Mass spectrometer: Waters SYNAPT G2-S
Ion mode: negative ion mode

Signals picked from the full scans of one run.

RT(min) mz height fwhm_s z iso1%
0.47 715.712 3.2e2 19 - -
0.47 322.903 3.2e2 6 - -
0.47 218.983 2.6e2 13 - -
0.47 248.901 2.1e2 11 - -
0.47 802.704 2.1e2 7 - -
0.47 818.707 1.7e2 5 - -
0.47 718.859 1.6e2 6 - -
0.49 341.863 3.8e2 15 - -
0.49 392.884 2.9e2 12 - -
0.49 648.823 2.1e2 11 - -
0.49 150.938 1.9e2 10 - -
0.49 521.912 1.9e2 17 - -
0.49 660.862 1.8e2 7 - -
0.49 733.718 1.8e2 10 - -
0.49 162.968 1.8e2 18 - -
0.51 421.810 3.7e2 16 - -
0.51 208.961 2.8e2 12 - -
0.51 323.220 2.7e2 20 - -
0.51 544.792 2.5e2 9 - -
0.51 496.885 2.5e2 12 - -
0.51 379.852 1.9e2 9 - -
0.51 602.862 1.6e2 9 - -
0.52 670.819 3.6e2 12 - -
0.52 476.843 3.6e2 10 - -
0.52 582.780 3.5e2 11 - -
0.52 574.757 2.4e2 11 - -
0.52 388.873 2.1e2 12 - -
0.52 248.859 2.0e2 10 - -
0.52 533.832 1.6e2 8 - -
0.54 518.869 9.2e2 21 - -
0.54 514.790 3.4e2 26 - -
0.54 444.874 3.3e2 11 - -
0.54 498.793 3.1e2 11 - -
0.54 164.914 2.2e2 5 - -
0.54 245.875 2.0e2 18 - -
0.54 414.833 2.0e2 8 - -
0.54 612.813 1.7e2 8 - -
0.56 524.878 3.9e2 8 - -
0.56 322.910 3.6e2 15 - -
0.56 650.865 3.3e2 22 - -
